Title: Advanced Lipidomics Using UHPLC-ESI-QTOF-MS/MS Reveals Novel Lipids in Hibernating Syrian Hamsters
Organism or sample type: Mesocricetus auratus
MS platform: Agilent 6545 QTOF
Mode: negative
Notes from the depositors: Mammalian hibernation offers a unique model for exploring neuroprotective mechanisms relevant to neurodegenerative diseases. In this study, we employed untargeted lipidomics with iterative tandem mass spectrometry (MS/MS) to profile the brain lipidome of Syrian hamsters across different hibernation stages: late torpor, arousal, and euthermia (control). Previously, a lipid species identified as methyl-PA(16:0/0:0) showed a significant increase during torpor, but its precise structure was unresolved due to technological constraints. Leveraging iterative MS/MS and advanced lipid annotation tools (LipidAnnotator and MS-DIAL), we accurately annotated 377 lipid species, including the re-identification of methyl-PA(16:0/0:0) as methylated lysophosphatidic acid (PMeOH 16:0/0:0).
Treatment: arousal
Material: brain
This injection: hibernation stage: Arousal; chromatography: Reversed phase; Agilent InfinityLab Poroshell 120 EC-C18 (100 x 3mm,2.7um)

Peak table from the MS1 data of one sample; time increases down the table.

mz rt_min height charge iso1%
265.007 11.79 1.0e3 - -
884.578 11.79 1.0e3 - -
710.323 11.79 9.9e2 - -
393.170 11.79 9.4e2 - -
565.024 11.79 9.4e2 - -
221.154 11.79 9.0e2 - -
371.066 11.79 7.9e2 - -
970.716 11.80 2.0e3 1 61
821.496 11.80 8.1e2 - -
1312.298 11.81 4.1e3 - -
784.546 11.81 2.6e3 1 49
868.685 11.81 2.3e3 1 55
142.019 11.81 1.9e3 - -
667.562 11.81 1.7e3 - -
419.238 11.81 1.4e3 - -
866.557 11.81 1.4e3 - -
359.030 11.81 1.3e3 - -
102.931 11.81 1.2e3 - -
1019.956 11.81 7.1e2 - -
703.507 11.81 3.7e3 - -
928.670 11.81 3.5e3 1 45
690.602 11.81 3.4e3 1 51
869.638 11.81 1.9e3 - -
922.664 11.81 1.9e3 - -
705.506 11.81 1.7e3 - -
1010.670 11.81 1.0e3 - -
411.382 11.81 9.5e2 - -
759.498 11.81 9.5e2 1 76
501.241 11.81 7.9e2 - -
974.568 11.82 4.2e3 1 61
848.637 11.82 2.9e3 - -
1056.571 11.82 2.4e3 - -
876.659 11.82 1.1e3 - -
954.687 11.82 8.5e2 - -
411.277 11.83 3.6e3 - -
806.625 11.83 2.1e3 1 51
856.642 11.83 1.6e3 - -
873.679 11.83 1.5e3 - -
813.539 11.83 1.2e3 - -
722.636 11.83 1.1e3 - -
214.058 11.83 9.9e2 - -
425.362 11.84 3.9e3 - -
943.645 11.84 3.0e3 1 59
681.533 11.84 2.4e3 1 54
878.574 11.84 2.1e3 1 50
499.274 11.84 1.9e3 - -
910.676 11.85 4.7e3 1 59
1598.298 11.85 4.4e3 1 104
1102.852 11.85 4.2e3 1 75
1150.852 11.85 4.2e3 1 64
898.675 11.85 3.6e3 1 53
1136.837 11.85 3.3e3 1 81
1076.836 11.85 3.2e3 1 61
1124.836 11.85 3.0e3 1 68
1054.885 11.85 3.0e3 1 63
1110.821 11.85 2.8e3 1 62
1164.869 11.85 2.8e3 1 84
1130.884 11.85 2.7e3 1 76
956.702 11.85 2.5e3 1 65
934.664 11.85 2.1e3 1 55
601.342 11.85 1.8e3 - -
945.600 11.85 1.4e3 - -
952.723 11.85 1.4e3 1 59
454.397 11.85 1.3e3 - -
668.518 11.85 1.3e3 - -
1122.821 11.85 1.2e3 - -
924.690 11.86 4.8e3 1 57
1080.900 11.86 3.7e3 1 65
1116.868 11.86 3.5e3 1 74
1090.851 11.86 2.8e3 1 64
930.685 11.86 2.3e3 1 69
1646.294 11.86 2.3e3 1 118
982.655 11.86 2.0e3 1 50
916.671 11.86 1.8e3 - -
914.687 11.86 1.7e3 - -
1672.312 11.86 1.5e3 1 112
1144.900 11.86 1.3e3 - -
923.684 11.86 1.1e3 - -
439.378 11.86 3.3e3 1 38
904.590 11.86 3.0e3 1 51
253.076 11.86 2.9e3 - -
509.351 11.86 1.8e3 - -
640.585 11.86 1.8e3 - -
610.575 11.86 1.6e3 - -
426.365 11.86 1.5e3 - -
1130.691 11.86 1.5e3 1 59
501.270 11.86 1.3e3 - -
998.628 11.86 1.0e3 - -
223.081 11.86 1.0e3 - -
1025.652 11.86 9.2e2 - -
419.301 11.87 3.6e3 1 35
599.344 11.87 3.4e3 1 43
916.626 11.87 2.0e3 1 56
179.055 11.87 2.0e3 - -
879.621 11.87 1.8e3 - -
221.048 11.87 1.8e3 - -
139.022 11.87 1.3e3 - -
822.602 11.88 4.5e3 1 55
453.393 11.88 3.5e3 - -
582.389 11.88 3.4e3 - -
1000.584 11.88 3.2e3 1 61
918.670 11.88 2.8e3 - -
319.230 11.88 2.8e3 - -
1152.672 11.88 2.7e3 1 55
340.329 11.88 2.0e3 - -
1126.657 11.88 1.8e3 1 59
1194.661 11.88 1.8e3 1 52
551.503 11.88 1.7e3 - -
803.644 11.88 1.6e3 1 57
1168.645 11.88 1.5e3 - -
839.557 11.88 1.2e3 - -
1104.674 11.88 1.1e3 - -
1086.642 11.88 1.1e3 - -
639.483 11.88 1.1e3 - -
602.342 11.88 1.0e3 - -
299.025 11.88 9.8e2 - -
629.490 11.89 4.5e3 1 47
832.642 11.89 2.7e3 1 65
675.541 11.89 2.1e3 1 67
613.361 11.89 1.8e3 - -
830.670 11.89 1.5e3 - -
441.261 11.89 1.4e3 - -
1276.663 11.89 1.4e3 - -
1082.586 11.89 1.4e3 - -
740.639 11.89 1.4e3 - -
743.614 11.89 1.3e3 - -
692.556 11.89 1.2e3 - -
856.604 11.89 1.1e3 - -
110.991 11.89 9.9e2 - -
524.367 11.89 9.1e2 - -
417.321 11.90 4.4e3 1 29
899.771 11.90 2.5e3 1 56
325.310 11.90 2.3e3 - -
927.800 11.90 2.0e3 1 66
689.541 11.90 1.8e3 - -
443.258 11.90 1.5e3 - -
856.685 11.90 1.3e3 - -
663.525 11.90 1.3e3 - -
529.272 11.90 1.2e3 - -
171.138 11.90 1.2e3 - -
635.525 11.90 1.1e3 - -
868.001 11.90 7.7e2 - -
303.232 11.91 4.7e3 1 21
752.550 11.91 4.0e3 - -
521.273 11.91 3.7e3 1 37
724.518 11.91 3.4e3 1 60
850.674 11.91 2.8e3 1 65
638.573 11.91 2.0e3 - -
674.491 11.91 1.9e3 - -
672.492 11.91 1.8e3 - -
441.033 11.91 1.2e3 - -
130.943 11.91 1.1e3 - -
471.281 11.91 1.1e3 - -
1413.335 11.91 4.3e3 1 123
523.330 11.91 3.5e3 1 44
876.838 11.91 3.3e3 1 66
848.807 11.91 3.1e3 1 55
1412.335 11.91 3.0e3 - -
676.598 11.91 2.6e3 1 51
1387.314 11.91 2.1e3 1 80
618.581 11.91 1.9e3 - -
636.592 11.91 1.6e3 - -
697.543 11.91 1.1e3 - -
657.507 11.91 1.1e3 - -
633.364 11.91 1.0e3 - -
373.045 11.91 1.0e3 - -
668.591 11.91 1.0e3 - -
253.081 11.91 9.9e2 - -
383.173 11.91 9.2e2 - -
501.241 11.91 8.3e2 - -
1054.675 11.92 4.8e3 1 58
732.575 11.92 3.2e3 1 48
537.487 11.92 2.1e3 - -
1136.678 11.92 2.0e3 - -
519.370 11.92 1.5e3 - -
656.512 11.92 1.4e3 - -
1026.600 11.92 1.1e3 - -
359.030 11.92 9.8e2 - -
393.170 11.92 8.6e2 - -
968.650 11.93 3.7e3 1 83
940.619 11.93 3.3e3 1 69
972.671 11.93 3.2e3 1 66
470.301 11.93 2.2e3 - -
1006.678 11.93 2.2e3 - -
1178.665 11.93 2.1e3 - -
890.591 11.93 1.8e3 - -
1114.694 11.93 1.7e3 - -
1092.938 11.93 1.7e3 1 73
888.594 11.93 1.6e3 - -
1064.906 11.93 1.3e3 - -
769.621 11.93 1.3e3 - -
1260.667 11.93 1.2e3 - -
533.387 11.93 1.2e3 - -
893.688 11.93 1.1e3 - -
240.968 11.93 1.1e3 - -
456.279 11.93 1.0e3 - -
421.202 11.93 1.0e3 - -
1117.699 11.94 2.4e3 1 57
927.673 11.94 2.3e3 - -
896.644 11.94 2.1e3 1 61
593.408 11.94 1.5e3 - -
429.013 11.94 1.4e3 - -
185.154 11.94 1.4e3 - -
1009.675 11.94 1.3e3 - -
551.027 11.94 1.1e3 - -
143.990 11.94 1.1e3 - -
555.347 11.94 1.0e3 - -
821.496 11.94 9.7e2 - -
232.170 11.94 8.8e2 - -
553.498 11.95 3.8e3 1 45
695.629 11.95 3.4e3 1 64
482.321 11.95 3.1e3 - -
661.535 11.95 2.0e3 - -
625.563 11.95 1.6e3 - -
457.275 11.95 1.1e3 - -
831.593 11.95 1.0e3 - -
353.341 11.96 4.5e3 - -
699.578 11.96 1.9e3 1 58
1252.663 11.96 1.8e3 - -
797.563 11.96 1.5e3 - -
205.159 11.96 1.1e3 - -
752.611 11.96 1.0e3 - -
711.435 11.96 1.0e3 - -
765.624 11.96 4.5e3 1 52
644.597 11.96 4.5e3 1 38
1128.673 11.96 4.4e3 1 65
908.681 11.96 3.9e3 1 63
1602.328 11.96 3.5e3 1 98
1050.703 11.96 3.4e3 1 60
918.641 11.96 3.3e3 1 54
1078.851 11.96 3.0e3 1 73
1056.901 11.96 3.0e3 1 76
1112.837 11.96 2.6e3 - -
986.658 11.96 2.5e3 1 63
1170.661 11.96 2.4e3 1 67
667.514 11.96 2.4e3 - -
932.703 11.96 2.4e3 - -
1106.691 11.96 2.3e3 - -
990.683 11.96 2.1e3 - -
1072.685 11.96 2.1e3 1 69
710.629 11.96 1.9e3 - -
683.582 11.96 1.8e3 - -
1000.644 11.96 1.8e3 - -
776.550 11.96 1.5e3 - -
946.662 11.96 1.5e3 - -
893.673 11.96 1.4e3 - -
1088.658 11.96 1.4e3 - -
583.386 11.96 1.2e3 - -
684.610 11.96 1.2e3 - -
771.456 11.96 1.2e3 - -
912.649 11.96 1.1e3 - -
880.596 11.97 3.7e3 1 47
958.653 11.97 2.6e3 1 58
1092.866 11.97 2.6e3 1 79
1126.851 11.97 2.5e3 1 73
804.583 11.97 2.2e3 1 78
854.590 11.97 2.2e3 1 50
1106.881 11.97 2.1e3 1 58
1140.866 11.97 1.9e3 1 71
1040.663 11.97 1.4e3 - -
288.029 11.97 1.4e3 - -
918.684 11.97 1.4e3 - -
1148.678 11.97 1.2e3 - -
728.630 11.97 1.0e3 - -
1026.751 11.98 3.9e3 1 76
742.574 11.98 3.2e3 1 57
253.076 11.98 2.6e3 - -
920.681 11.98 1.9e3 - -
221.048 11.98 1.9e3 - -
696.549 11.98 1.8e3 - -
299.043 11.98 1.3e3 - -
1138.854 11.98 1.2e3 - -
842.592 11.98 1.2e3 - -
768.590 11.99 3.7e3 1 47
930.640 11.99 3.1e3 1 43
957.664 11.99 2.8e3 - -
1052.767 11.99 2.7e3 1 70
495.441 11.99 2.6e3 - -
1487.354 11.99 2.4e3 1 112
832.616 11.99 2.2e3 1 53
1096.931 11.99 2.1e3 - -
166.041 11.99 1.9e3 - -
1104.868 11.99 1.7e3 1 79
982.672 11.99 1.5e3 1 92
912.693 11.99 1.4e3 - -
809.582 11.99 1.4e3 - -
1039.664 11.99 1.4e3 - -
710.565 11.99 1.3e3 - -
1090.853 11.99 1.3e3 - -
1012.645 11.99 1.2e3 - -
910.654 11.99 1.2e3 - -
673.541 11.99 1.1e3 - -
857.596 11.99 1.1e3 - -
962.607 11.99 9.0e2 - -
972.645 12.00 4.8e3 1 73
481.425 12.00 4.0e3 - -
681.530 12.00 3.1e3 - -
1140.673 12.00 2.6e3 1 68
894.589 12.00 1.7e3 - -
1182.662 12.00 1.7e3 - -
354.345 12.00 1.5e3 - -
467.409 12.01 3.2e3 - -
888.609 12.01 3.0e3 1 57
382.376 12.01 2.8e3 - -
852.690 12.01 1.5e3 - -
641.536 12.01 1.1e3 - -
970.661 12.01 2.1e3 1 59
824.613 12.01 1.6e3 - -
892.597 12.01 1.6e3 - -
970.615 12.01 1.6e3 - -
611.276 12.01 1.1e3 - -
924.674 12.02 4.6e3 1 59
657.577 12.02 3.9e3 1 57
1002.751 12.02 3.8e3 1 75
482.298 12.02 2.8e3 1 48
622.475 12.02 2.2e3 1 39
683.592 12.02 2.1e3 1 51
509.456 12.02 2.1e3 - -
583.375 12.02 1.5e3 - -
983.994 12.02 1.2e3 - -
271.227 12.02 1.2e3 - -
306.217 12.02 9.6e2 - -
1028.767 12.03 4.4e3 1 60
695.545 12.03 3.4e3 - -
1034.709 12.03 2.7e3 - -
667.550 12.03 2.2e3 - -
447.269 12.03 2.0e3 - -
523.472 12.03 1.7e3 - -
682.533 12.03 1.6e3 - -
1008.693 12.03 1.4e3 1 66
468.412 12.03 1.3e3 - -
456.280 12.03 1.3e3 - -
866.589 12.03 9.7e2 - -
496.444 12.03 8.6e2 - -
524.367 12.03 8.5e2 - -
368.360 12.04 4.4e3 - -
687.512 12.04 2.6e3 1 71
822.599 12.04 1.6e3 - -
1062.017 12.04 1.6e3 - -
821.592 12.04 1.5e3 - -
713.432 12.04 1.5e3 - -
471.280 12.04 1.4e3 - -
606.480 12.04 1.2e3 - -
754.656 12.04 1.2e3 - -
594.022 12.04 1.1e3 - -
583.244 12.04 8.5e2 - -
353.203 12.04 8.0e2 - -
633.457 12.04 7.4e2 - -
858.661 12.05 3.4e3 - -
701.602 12.05 3.1e3 1 59
822.680 12.05 3.0e3 1 41
1010.756 12.05 2.8e3 1 70
727.619 12.05 2.6e3 1 55
1560.372 12.05 2.5e3 1 120
720.580 12.05 2.1e3 - -
752.607 12.05 1.6e3 - -
427.017 12.05 1.5e3 - -
632.597 12.05 1.5e3 - -
444.983 12.05 1.4e3 - -
1535.352 12.05 1.4e3 - -
964.705 12.05 1.3e3 - -
529.273 12.05 1.3e3 - -
501.241 12.05 1.2e3 - -
485.002 12.05 1.1e3 - -
338.239 12.05 1.0e3 - -
859.663 12.06 4.7e3 - -
668.575 12.06 4.4e3 - -
832.642 12.06 4.2e3 1 54
642.558 12.06 3.9e3 1 45
475.405 12.06 3.6e3 - -
796.665 12.06 3.2e3 1 60
699.588 12.06 3.0e3 - -
700.595 12.06 2.4e3 - -
1036.773 12.06 2.2e3 1 75
746.590 12.06 2.1e3 1 61
757.021 12.06 1.7e3 - -
593.550 12.06 1.7e3 - -
672.570 12.06 1.7e3 - -
725.602 12.06 1.7e3 - -
938.689 12.06 1.6e3 - -
166.041 12.06 1.5e3 - -
568.976 12.06 1.3e3 - -
633.365 12.06 1.3e3 - -
122.968 12.06 1.3e3 - -
523.033 12.06 1.2e3 - -
362.981 12.06 1.1e3 - -
512.020 12.06 9.8e2 - -
689.526 12.06 4.7e3 1 50
636.592 12.06 3.5e3 1 33
579.518 12.06 3.1e3 1 44
662.608 12.06 3.1e3 1 59
143.991 12.06 2.8e3 - -
722.629 12.06 2.4e3 1 57
841.002 12.06 2.2e3 - -
179.055 12.06 2.1e3 - -
751.607 12.06 2.0e3 - -
698.587 12.06 1.9e3 - -
253.079 12.06 1.9e3 - -
693.479 12.06 1.8e3 - -
647.027 12.06 1.6e3 - -
